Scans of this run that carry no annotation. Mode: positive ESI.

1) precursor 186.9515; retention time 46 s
182.9876|16
181.9837|13
181.9513|10
164.9494|16
163.9638|100
163.9367|25
159.9682|45
145.9520|62
141.9570|38
128.9505|19
119.9744|78
118.9678|9
117.9352|10
97.9686|17

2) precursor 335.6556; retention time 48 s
291.1413|5
278.0661|13
261.0566|11
260.0577|67
258.0581|14
242.0449|18
230.0438|17
212.0326|15
208.1406|5
207.1437|17
206.2045|9
206.1387|100
202.0643|5
188.1306|14

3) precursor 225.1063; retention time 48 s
225.1077|100
214.0767|14
209.1010|39
207.1363|15
207.0404|14
204.0887|11
188.1304|9
181.0334|17
177.0495|11
170.1133|12
170.0481|15
159.1270|19
139.0058|18
122.0462|18

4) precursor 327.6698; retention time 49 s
326.1634|2
262.0992|9
246.1300|3
244.0849|17
227.1093|4
226.1121|6
226.0776|3
225.1140|100
214.0786|10
206.1399|26
189.1406|4
188.1287|13
188.0704|3
142.0190|3

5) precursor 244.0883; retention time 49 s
229.1552|100
225.8792|14
225.1073|83
212.0880|34
198.1388|61
107.0563|54

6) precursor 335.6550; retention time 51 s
278.0744|6
261.0578|6
260.0615|29
253.0647|7
242.0486|10
232.0674|6
230.0474|23
212.0355|7
208.1387|8
206.1389|100
205.0644|13
188.1266|13
130.1588|6
76.0734|7

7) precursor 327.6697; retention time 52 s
262.0900|4
246.1276|5
244.0887|6
227.1069|3
226.1153|3
225.1129|100
216.1069|4
213.0817|2
206.1384|9
189.1348|3
188.1273|15
174.0826|5
169.0170|4
142.0154|3

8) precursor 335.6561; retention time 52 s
290.0966|15
278.0688|14
260.0565|47
255.0613|9
243.0652|9
230.0470|18
213.0369|10
212.0423|15
207.1385|28
206.1383|100
203.9969|10
202.0497|23
188.1261|18
102.0554|9

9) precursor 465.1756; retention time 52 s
463.1803|20
446.1640|17
334.1201|81
261.1438|21
260.0588|100
259.0478|26
243.1312|47
243.0477|24
233.0693|28
230.0510|15
206.1357|36
205.0663|25
195.0320|18
182.0232|19

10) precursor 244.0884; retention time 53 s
206.1367|100

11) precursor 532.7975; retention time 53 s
329.6773|3
328.6801|7
328.1790|19
327.6779|60
262.0976|2
244.0868|8
226.1152|7
225.1117|100
188.1272|5

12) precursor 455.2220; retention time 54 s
436.2357|13
435.2287|100
349.2155|8
326.1739|7
323.1283|6
305.1602|10
304.1041|14
252.0943|9
251.0809|7
248.1074|8
231.1052|6
228.1199|27
207.1397|9
206.1408|59

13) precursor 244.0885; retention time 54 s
225.1094|100
204.0720|22
163.0739|82

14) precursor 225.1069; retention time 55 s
216.1009|67
214.0760|88
207.1215|64
206.1363|100
188.1268|99
188.1038|24

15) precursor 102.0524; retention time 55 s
102.4516|5
102.1276|23
102.0885|29
102.0543|100

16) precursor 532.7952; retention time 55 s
328.6825|7
328.1830|34
327.6775|100
327.1369|2
244.0854|7
225.1119|89
216.1094|2
214.0767|2
206.1338|2
188.1289|7
174.0766|2

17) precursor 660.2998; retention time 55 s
457.1831|14
456.1897|29
455.2477|5
455.1863|100
454.1880|19
453.1874|7
437.1737|14
419.1721|6
325.1262|7
322.1063|6
268.0609|7
250.0534|12
242.0475|6
222.0549|6

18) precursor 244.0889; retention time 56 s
215.0755|65
197.1246|100
191.4441|24

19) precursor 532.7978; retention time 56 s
328.6807|6
328.1786|23
327.6759|55
244.0822|8
227.1055|2
226.1116|5
225.1115|100
214.0747|2
206.1385|3
189.1281|2
188.1274|6

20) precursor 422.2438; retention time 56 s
420.2130|9
320.6844|15
320.1853|12
319.6899|56
294.1824|11
237.1412|15
235.0942|14
217.1191|100
215.1325|23
207.1438|19
206.1363|72
188.1230|10
160.0488|19
147.0758|11

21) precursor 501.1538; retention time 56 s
466.1797|20
465.1895|100
464.2026|11
463.1940|13
397.6758|11
296.0646|16
296.0319|63
295.1345|11
278.0228|19
261.0696|20
260.0612|16
212.0365|27
193.9660|16
188.1292|15

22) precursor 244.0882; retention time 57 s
160.0276|79
142.0165|49
132.1023|100

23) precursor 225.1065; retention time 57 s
225.1100|100
196.0693|17
188.1304|39
187.0336|19
174.0764|16
170.1212|16
142.0170|11
103.0747|22

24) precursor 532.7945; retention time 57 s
329.6774|3
328.6801|9
328.1787|25
327.6776|79
246.1254|3
244.0844|9
226.1189|2
225.1117|100
206.1406|3
188.1275|6

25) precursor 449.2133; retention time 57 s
447.2684|2
247.1151|8
246.0917|7
245.0993|13
245.0513|4
244.1610|2
244.0955|100
243.0909|3
242.0896|5
228.1124|6
226.1195|3
206.1373|13

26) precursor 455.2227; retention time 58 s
436.2230|25
435.2261|100
335.1038|11
305.1681|13
250.0558|16
249.1201|10
249.0868|9
248.1057|15
232.0949|12
228.1175|22
220.0467|14
208.1403|11
207.1378|11
206.1376|95

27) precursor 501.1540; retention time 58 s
466.1947|15
465.1909|100
335.9832|21
335.1192|25
296.0363|82
280.0699|17
260.0590|53
258.0662|27
255.1154|17
242.0475|38
230.0486|15
212.0358|28
202.0517|16
188.1259|20

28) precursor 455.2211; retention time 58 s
438.1867|10
436.2292|20
435.2280|100
322.1130|24
305.1667|27
302.1625|10
249.1277|37
248.1059|10
231.1069|12
230.1063|10
228.1230|22
207.1418|21
206.1395|84
188.1279|20

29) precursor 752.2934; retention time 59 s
550.0754|6
549.1810|12
548.1880|16
547.1852|100
433.1057|7
401.0757|7
361.0747|7
360.0664|24
344.0559|18
343.0591|7
343.0226|5
342.0561|76
244.0883|8
206.1315|6

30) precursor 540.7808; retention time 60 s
466.1870|8
465.1912|41
390.1216|5
336.6684|7
335.1247|17
261.0616|6
260.0564|14
242.0444|10
230.0464|12
212.0367|9
207.1418|12
206.1389|100
205.0631|7
188.1296|17

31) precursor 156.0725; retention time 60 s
156.0760|100
141.0893|10

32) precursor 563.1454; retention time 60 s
390.1347|25
360.2151|37
359.0331|38
358.1943|29
358.0314|100
356.0369|25
290.0938|34
278.0703|29
277.0631|27
260.0586|40
240.0288|24
229.0438|38
202.0486|36
199.1750|24

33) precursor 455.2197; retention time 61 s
437.2296|8
436.2328|34
435.2310|100
360.1555|11
328.1315|7
305.1662|17
302.1542|11
287.1737|8
250.0570|10
230.0942|8
228.1184|29
206.1387|49
156.0783|7
120.0979|9

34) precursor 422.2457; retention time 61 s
328.1589|8
319.6913|13
302.1830|11
284.1529|12
269.1279|12
264.1315|10
218.1336|15
217.1562|16
217.1235|100
217.0684|14
215.1202|18
206.1388|72
166.0021|10
116.0720|19

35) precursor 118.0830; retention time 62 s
118.1877|3
118.0856|100
118.0658|14

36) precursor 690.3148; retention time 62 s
488.1663|23
487.1903|33
486.2093|16
486.1786|11
485.1946|100
450.2127|20
449.2827|11
449.2195|47
374.1496|46
344.1394|10
285.1053|10
262.0938|19
244.0848|47
206.1390|15

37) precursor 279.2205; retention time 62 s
246.0812|55
206.1346|100
205.1030|62

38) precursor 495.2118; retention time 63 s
495.2129|18
449.2186|100
448.1942|13
374.1499|31
331.1133|14
308.1015|35
290.1689|15
290.0898|68
262.0973|37
244.0846|64
214.0769|14
206.1386|14
204.1061|14
142.0195|15

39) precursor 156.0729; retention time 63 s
156.0750|100
146.0299|20
110.0700|15

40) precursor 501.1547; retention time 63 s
465.2625|19
465.1913|81
336.1395|19
335.1288|17
298.0358|53
297.1480|27
296.0332|100
277.1293|22
261.0612|21
260.0605|30
259.0223|19
228.1213|29
212.0373|29
184.9682|18

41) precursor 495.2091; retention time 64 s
450.2140|23
449.2180|100
374.1586|28
329.1442|17
320.1478|18
290.1663|17
290.0896|90
262.0927|48
244.0887|41
228.1182|27
214.0755|27
206.1383|30
205.0983|25
160.9638|18

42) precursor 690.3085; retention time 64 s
590.7679|10
487.1868|34
486.1858|28
485.1936|100
464.1775|11
450.2190|10
449.2190|57
375.1467|23
374.1519|36
283.0437|10
280.0603|11
262.0954|14
244.0874|63
214.0717|12

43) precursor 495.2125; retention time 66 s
455.1897|16
449.2139|100
448.1891|16
374.1581|17
358.1189|28
308.0981|35
289.0778|16
262.0934|76
244.0899|41
229.1180|19
228.1230|38
206.1364|36
205.0925|24
188.0606|22

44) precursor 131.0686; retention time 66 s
131.0683|100
113.0570|20

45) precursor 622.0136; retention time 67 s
558.0106|87
515.7435|61
413.9845|94
393.9745|100
373.9662|54
313.0832|58
290.9243|74
269.9336|97
267.9488|64
249.0600|51
230.9658|54
186.9633|73
167.0175|47
157.0840|81

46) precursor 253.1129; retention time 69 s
213.0787|66
207.1470|47
207.1135|94
206.1374|100
189.1396|53
166.0898|61
151.0906|25
131.0652|11
103.0578|48
99.1163|44

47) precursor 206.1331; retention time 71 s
190.0786|2
189.0738|12
188.1266|11
188.0704|100
170.1170|5
170.0647|3
159.0915|4
146.0603|13
144.0798|3
132.0812|2
76.0757|4

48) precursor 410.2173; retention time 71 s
364.8072|7
284.2012|6
280.9964|5
249.1319|6
228.1153|10
217.0999|6
207.1433|9
207.1111|6
206.1393|100
206.1053|7
205.0973|18
189.0712|6
188.1256|10
188.0710|10

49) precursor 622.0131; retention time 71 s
558.0165|56
540.0029|63
477.9970|100
475.9924|69
455.9944|46
408.1884|28
397.1641|25
395.9645|25
311.9460|34
283.0935|25
267.9385|29
248.9777|37
228.9072|29
226.9790|45

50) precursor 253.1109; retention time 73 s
236.0514|23
232.0636|20
219.2052|18
206.1398|61
187.0350|14
175.1175|16
167.0874|15
166.0896|100
148.1097|26
144.0846|18
142.0804|21
89.0590|26
85.0975|5

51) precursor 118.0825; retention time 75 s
118.0866|100

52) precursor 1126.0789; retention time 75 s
922.9903|9
922.0125|38
849.9361|5
510.9536|6
288.1935|6
228.1210|7
206.1421|6
206.1006|19
205.0976|100
189.1405|5
189.0755|8
188.0698|46
170.0565|5
132.0862|5

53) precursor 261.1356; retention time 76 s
246.0689|26
244.1188|49
226.0830|78
200.1388|100
198.1151|65
196.0770|93
195.1041|55
170.1115|39
133.1039|64
132.1025|99
130.0473|44
86.0884|63

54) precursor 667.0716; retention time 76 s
622.1826|11
622.0981|19
622.0350|100
540.0048|15
464.1760|26
464.1373|15
462.1412|14
462.0204|17
442.9198|12
393.9658|14
367.8530|15
351.9685|20
249.0641|13
170.0605|16

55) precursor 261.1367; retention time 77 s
251.1242|7
245.1186|32
244.1169|37
243.1341|14
243.0033|11
231.9816|14
220.9721|14
198.1084|34
152.9872|26
133.1038|26
132.0991|100
130.0458|19
121.0615|28
120.0792|25

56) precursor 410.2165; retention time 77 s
408.2256|5
380.0318|7
228.1117|11
207.1421|30
207.1080|8
206.1378|100
206.0976|7
205.0952|73
198.8967|8
189.0697|18
188.1286|20
188.0708|71
170.1225|23
146.0634|16

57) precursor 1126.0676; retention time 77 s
1114.4908|5
923.0287|7
922.0109|59
850.7627|6
790.0173|6
713.1387|5
665.1114|6
616.9620|5
575.8526|6
228.1154|6
206.0895|5
205.0967|100
189.0733|6
188.0705|43

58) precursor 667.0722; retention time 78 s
623.0528|9
623.0120|14
622.0262|100
618.0681|11
599.5431|13
557.0319|12
544.9913|9
475.9780|14
473.9914|11
445.2252|12
434.0496|10
365.0362|8
329.9574|9
205.0985|9

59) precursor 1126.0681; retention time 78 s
922.9926|8
922.0182|44
780.6497|5
743.9360|6
664.0290|6
432.2169|8
206.1425|7
206.1030|21
205.1652|9
205.0972|100
189.0694|18
188.0693|57
159.0837|6
132.0816|5

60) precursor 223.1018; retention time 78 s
217.9284|5
205.0992|15
194.1086|20
178.1095|11
177.1008|13
166.0851|100
159.9675|24

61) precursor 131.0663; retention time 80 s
116.9715|45
113.9618|54
113.0572|100
105.0714|27
90.0033|41

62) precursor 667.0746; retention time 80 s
624.0455|8
622.0293|100
621.9333|9
573.0480|7
541.0195|10
538.0062|8
464.1564|8
463.1070|8
456.9692|9
352.9501|8
326.0244|10
292.9352|15
228.1205|11
205.0941|9

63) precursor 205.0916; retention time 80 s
189.0731|10
188.0703|100
170.0600|4
159.0926|5
146.0593|14
144.0793|2

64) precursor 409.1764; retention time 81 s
271.9649|4
229.1230|6
223.1206|5
207.1432|14
206.1377|100
206.1025|5
205.0973|68
189.1303|7
189.0705|10
188.1292|5
188.0686|33
156.0114|8
146.0547|6
102.0440|5

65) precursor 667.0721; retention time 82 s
623.0656|15
622.0291|100
621.9758|13
541.0019|13
475.9965|11
464.1583|13
393.9644|22
331.9407|12
301.0876|12
288.9303|15
274.9329|10
271.9293|13
268.9979|15
132.0875|15

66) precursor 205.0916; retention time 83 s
189.0730|14
188.1291|2
188.0707|100
170.0600|3
159.0910|5
147.0642|3
146.0598|19
144.0802|5
132.0802|2
118.0638|3

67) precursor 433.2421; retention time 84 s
230.1276|2
229.1196|6
228.1208|100
227.0774|3
226.1026|2
206.1007|2
205.0986|15
189.1086|3
188.0678|10

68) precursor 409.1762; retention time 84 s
348.0218|11
266.1688|3
265.8298|5
265.0667|3
207.1411|15
206.1384|48
206.0979|8
205.0990|40
188.0699|100

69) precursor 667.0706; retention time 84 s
623.0643|13
623.0309|18
622.0316|100
528.9772|9
465.1453|9
333.9614|11
307.1035|14
296.0451|8
290.9207|10
267.0990|8
252.9244|9
249.0644|12
227.9223|11
227.0818|11

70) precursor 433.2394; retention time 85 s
385.1967|3
266.0931|4
231.1661|2
229.1236|13
228.1224|100
227.0811|2
226.1031|5
205.1219|4
205.0957|11
189.0763|2
188.0695|19

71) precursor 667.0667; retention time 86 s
659.9171|16
641.0135|13
623.0373|20
622.9736|10
622.0276|100
621.8692|13
558.0129|9
543.2738|9
540.0042|31
537.8724|10
374.9870|15
354.9377|9
350.1659|9
349.9589|8

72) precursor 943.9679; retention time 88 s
943.9773|100
834.8871|18
800.9658|22
773.1371|25
718.9133|22
679.2043|27
650.4514|18
533.8137|25
508.7025|29
480.0807|32
477.1870|27
436.7698|28
249.0576|19
192.0585|36

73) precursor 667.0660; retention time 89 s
652.9611|14
623.0416|23
622.0320|100
559.8740|14
553.0363|12
540.0175|13
461.0893|13
441.0132|18
310.0107|12
287.9607|11
270.1180|14
228.1147|16
176.0697|11
149.0983|16

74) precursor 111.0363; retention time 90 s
99.0097|5
98.5115|100
89.5062|19
83.0512|16

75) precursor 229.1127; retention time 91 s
212.1035|5
211.1155|12
211.0799|7
210.1071|8
186.9586|5
186.1110|9
184.1205|8
183.1126|100
155.1172|8
138.0859|9
121.9718|5
118.1413|4
118.0887|26
116.0683|51

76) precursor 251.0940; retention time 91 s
208.1295|14
207.1361|19
206.1391|100
204.1261|10
179.0682|18
170.1112|24
166.9926|29
152.0348|23

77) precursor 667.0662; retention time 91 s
623.0400|12
622.0322|100
519.8860|8
505.5354|7
455.9792|9
435.1125|7
398.9654|7
351.9474|8
345.9341|8
288.9387|8
272.9106|8
255.0288|10
251.0151|8
250.0390|7

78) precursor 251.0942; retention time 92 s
251.0944|63
208.0963|14
206.2252|4
206.1366|100
205.0937|22
201.1261|13
196.0606|20
142.0169|21
101.0573|6

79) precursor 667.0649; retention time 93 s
623.0303|22
622.0856|17
622.0276|100
572.0654|17
559.0301|15
540.0453|14
496.9864|14
477.9589|16
476.0842|13
413.9704|13
394.9708|12
308.8777|14
300.8274|12
228.1216|21

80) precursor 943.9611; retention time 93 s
930.6719|56
732.9071|40
714.0026|66
681.1005|59
674.4188|100
662.1981|36
658.0466|81
621.1499|72
552.9059|52
528.9199|58
486.8227|69
389.1477|55
251.1018|76
132.1010|83

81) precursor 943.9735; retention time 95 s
844.9980|44
749.0681|70
706.0228|56
689.6729|44
664.6942|55
589.9675|56
472.7814|48
455.0921|44
416.0009|53
265.1095|53
251.9419|55
244.1049|42
228.1299|100
226.1039|41

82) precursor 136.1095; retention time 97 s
119.0839|100
95.0151|43
91.0557|85

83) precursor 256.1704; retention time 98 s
251.0415|25
246.2258|5
240.1513|19
239.1515|100
228.1188|25
203.1084|39
166.0889|40
133.0868|33

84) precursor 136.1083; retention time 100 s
119.0859|100
91.0699|11
91.0537|73

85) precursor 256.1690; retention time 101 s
239.1497|100
213.1674|17
193.1278|14
89.0588|22

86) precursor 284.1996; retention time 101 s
267.0999|7
265.0974|7
239.1502|100
228.1154|7
225.1204|5
213.1909|10
193.0241|5
177.1086|14
164.0659|7
153.1263|9
120.0735|4
120.0440|7
111.0531|5
95.0577|5

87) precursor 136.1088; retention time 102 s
136.1109|94
120.9563|2
120.0918|15
119.0865|100
91.0533|28

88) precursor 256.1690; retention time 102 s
242.0328|4
239.1484|100
233.9830|20
182.1087|15
173.1304|14
134.0866|16
133.0833|10

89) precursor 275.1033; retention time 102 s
275.1071|100
260.1100|21
259.1063|26
238.1039|5
212.1290|26
204.1324|35
113.9637|19

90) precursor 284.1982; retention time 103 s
254.0559|15
253.1725|10
239.1483|100
204.1072|5
186.0946|4
173.1030|14

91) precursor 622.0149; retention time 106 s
541.0220|64
539.9789|43
475.9854|50
416.9681|45
393.9727|66
312.7506|43
290.9224|100
248.9138|45
233.0724|64
228.1248|45
226.9108|49
195.0685|53
191.9547|47
129.0661|63

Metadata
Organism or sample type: Homo sapiens
Instrument: maXis
Preparation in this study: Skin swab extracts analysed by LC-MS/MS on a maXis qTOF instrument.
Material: skin swab extract
Project: skin swabs
